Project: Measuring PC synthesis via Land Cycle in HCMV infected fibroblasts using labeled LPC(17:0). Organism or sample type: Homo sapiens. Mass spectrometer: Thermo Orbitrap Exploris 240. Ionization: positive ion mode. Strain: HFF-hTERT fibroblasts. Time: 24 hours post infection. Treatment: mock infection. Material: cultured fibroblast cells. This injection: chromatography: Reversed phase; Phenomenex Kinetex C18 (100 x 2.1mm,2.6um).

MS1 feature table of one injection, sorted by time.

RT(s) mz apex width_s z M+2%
324 622.5155 7.3e4 16 1 -
324 543.4180 5.4e5 8 1 8
324 637.4684 2.4e5 4 2 -
324 538.3868 1.7e5 8 1 -
324 466.3292 1.4e5 6 1 -
324 439.3202 1.2e5 7 1 -
324 383.3134 9.5e4 6 - -
324 628.1949 9.0e4 5 1 -
324 399.3666 6.3e4 20 - -
324 697.5170 5.6e4 10 1 -
324 466.4105 5.5e4 5 - -
325 699.4970 1.7e5 6 1 20
325 429.0888 1.3e5 9 1 -
326 615.4554 2.9e5 5 2 -
326 487.4470 2.7e5 6 1 -
326 690.4707 1.9e5 11 1 -
326 408.3084 6.4e4 4 1 -
326 351.2871 1.0e5 7 - -
326 473.4311 7.0e4 4 - -
326 836.6009 6.6e4 6 1 -
327 722.4970 6.0e5 7 1 -
327 367.2820 1.7e5 6 1 -
327 325.2114 1.3e5 5 1 -
327 327.2894 1.1e5 5 1 -
327 510.3918 8.2e4 8 1 -
327 319.1944 7.8e4 4 - -
327 455.1692 7.4e4 5 - -
327 372.3131 6.2e4 5 - -
327 345.3000 6.0e4 6 - -
327 740.4861 5.8e4 9 - -
327 616.3975 5.6e4 6 - -
327 560.3713 5.6e4 6 - -
327 419.2367 3.7e5 4 1 -
327 593.4423 3.6e5 4 2 -
327 702.4709 7.7e4 9 - -
327 387.1820 6.7e4 4 - -
327 383.3310 6.3e4 8 - -
328 361.3313 6.3e5 4 1 -
328 398.3630 2.4e5 37 - -
328 439.3395 2.1e5 5 1 33
328 520.3580 1.2e5 4 1 -
328 378.3579 8.1e4 6 - -
328 417.3576 7.9e4 5 - -
329 571.4291 3.7e5 4 2 -
329 372.3473 2.0e5 8 1 -
329 508.3763 6.6e4 9 - -
329 311.2945 1.1e5 9 - -
329 298.3105 9.6e4 4 - -
329 328.3211 8.2e4 4 - -
330 549.4160 2.9e5 4 2 -
330 455.3343 2.3e5 5 1 -
330 296.2948 1.2e5 5 1 -
330 415.3419 1.1e5 5 1 -
331 650.4395 2.1e5 8 1 -
331 465.4417 6.5e4 4 1 -
331 1080.7980 6.2e4 4 - -
331 742.5677 6.2e4 4 1 -
331 540.9029 5.6e4 4 2 -
332 487.4470 4.2e5 4 1 -
332 527.4029 2.6e5 4 2 -
332 473.4310 8.0e4 3 - -
332 1036.7716 7.4e4 4 1 -
332 228.1957 7.0e4 4 - -
332 518.8898 5.9e4 4 2 -
332 445.4002 5.7e4 4 - -
332 664.5107 5.6e4 4 - -
332 337.2714 1.1e5 6 - -
333 317.3050 5.0e5 5 1 -
333 715.5282 4.0e5 7 1 10
333 710.4969 2.3e5 9 1 -
333 683.5019 1.0e5 7 1 -
333 992.7452 8.1e4 5 1 -
333 536.3709 7.1e4 10 1 -
333 698.5415 7.1e4 4 1 -
333 360.3279 6.1e4 4 - -
333 737.5129 6.0e4 7 - -
333 395.3131 5.8e4 4 - -
334 397.2925 2.4e5 6 - -
334 417.3364 1.0e5 8 - -
334 677.4583 9.1e4 7 - -
334 453.3363 8.4e4 5 - -
334 505.3896 1.6e5 5 2 -
334 476.4310 1.4e5 6 1 -
334 431.3518 6.6e4 4 - -
334 622.5745 5.8e4 3 - -
335 654.5118 1.1e5 7 - -
335 693.6140 1.0e5 10 1 -
335 327.1742 8.6e4 6 - -
335 733.5190 7.9e4 16 - -
335 387.2654 6.1e4 4 - -
335 427.3397 6.0e4 4 - -
335 365.2834 5.5e4 6 - -
336 385.4153 2.4e5 4 - -
336 589.5641 1.7e5 4 1 -
336 708.4812 1.3e5 6 - -
336 342.3367 1.3e5 5 - -
336 706.5018 9.7e4 10 - -
336 483.3469 9.3e4 23 1 -
336 530.4208 8.9e4 10 1 -
336 948.7193 8.2e4 4 1 -
336 709.5936 7.9e4 4 - -
336 392.3371 7.1e4 6 - -
336 734.4966 6.5e4 8 1 -
336 484.3838 6.5e4 9 - -
336 693.5303 5.6e4 3 2 -
336 492.4266 5.6e4 3 - -
336 483.3764 1.2e5 4 - -
336 431.1693 1.2e5 8 - -
336 499.1565 8.3e4 9 - -
336 285.0096 7.6e4 4 - -
337 355.2519 2.4e5 6 - -
337 539.5508 1.5e5 5 1 -
337 311.1794 1.4e5 6 - -
337 552.4022 1.3e5 6 - -
337 301.2112 1.2e5 3 - -
337 641.4034 1.1e5 3 - -
337 732.5172 7.5e4 11 - -
337 670.5976 6.0e4 12 - -
337 692.4863 2.3e5 9 1 -
337 551.4344 1.9e5 4 - -
337 363.1819 1.7e5 4 - -
337 324.3260 1.5e5 4 - -
337 313.2050 1.3e5 6 - -
337 611.4920 1.3e5 3 - -
337 295.1949 1.2e5 4 - -
337 904.6926 1.2e5 5 - -
337 610.4888 8.7e4 3 - -
337 226.2529 8.1e4 11 - -
337 374.3266 6.7e4 8 - -
338 213.1849 1.3e5 5 - -
338 664.5851 1.2e5 4 1 -
338 573.4160 9.3e4 4 - -
338 461.3632 9.0e4 3 - -
338 742.5022 7.1e4 11 - -
338 336.3263 6.5e4 6 - -
338 600.5197 6.2e4 6 - -
338 425.3627 5.6e4 6 - -
339 343.3206 7.5e5 4 1 -
339 406.2976 5.1e5 5 - -
339 714.6241 3.2e5 3 1 -
339 385.2350 2.1e5 4 - -
339 726.6417 1.9e5 3 1 -
339 360.3471 1.8e5 4 - -
339 429.3184 9.4e4 4 - -
339 719.5782 9.4e4 4 - -
339 420.3474 6.9e4 6 - -
339 707.5046 5.7e4 18 - -
339 363.2530 7.9e5 4 1 -
339 449.3406 2.2e5 6 1 -
339 421.3092 2.2e5 5 - -
339 653.5023 2.2e5 4 - -
339 423.2137 1.8e5 25 - -
339 860.6663 1.6e5 4 - -
339 721.4893 1.4e5 3 - -
339 447.3478 1.2e5 6 - -
339 465.3768 1.1e5 7 - -
339 810.7357 1.1e5 3 - -
339 468.3149 9.9e4 4 - -
339 386.3435 8.8e4 6 - -
339 299.2944 8.6e4 5 - -
339 424.2177 8.4e4 9 - -
339 384.3271 8.0e4 3 - -
339 445.3489 8.0e4 4 - -
339 495.3075 7.5e4 4 - -
339 528.4791 7.4e4 5 - -
339 731.5966 7.2e4 3 - -
339 586.4524 7.0e4 12 - -
340 385.3118 6.8e5 5 1 -
340 429.2756 6.4e5 6 1 -
340 741.6397 5.3e5 3 - -
340 451.3001 5.3e5 5 1 -
340 368.4251 3.6e5 6 1 -
340 416.3539 3.6e5 4 1 23
340 397.2716 3.6e5 5 1 -
340 450.3043 3.3e5 4 - -
340 449.2849 3.1e5 4 1 -
340 769.5739 2.7e5 4 1 -
340 746.5952 2.6e5 4 - -
340 249.2577 1.9e5 4 - -
340 424.3084 1.8e5 4 - -
340 415.3576 1.7e5 3 - -
340 769.6469 1.6e5 4 - -
340 446.3452 1.6e5 6 - -
340 446.4201 1.5e5 4 - -
340 399.3267 1.5e5 4 - -
340 384.3157 1.4e5 5 - -
340 418.3890 1.3e5 4 - -
340 791.5995 1.2e5 4 1 -
340 688.4989 1.2e5 5 - -
340 443.3888 1.2e5 4 - -
340 783.6131 1.2e5 3 - -
340 693.4547 1.1e5 3 - -
340 723.6111 1.1e5 4 1 -
340 422.3262 9.9e4 3 - -
340 423.2677 9.9e4 5 - -
340 801.5757 9.6e4 3 - -
340 444.4407 9.5e4 4 - -
340 385.3469 9.2e4 4 - -
340 504.4428 9.0e4 4 - -
340 642.6027 8.6e4 4 - -
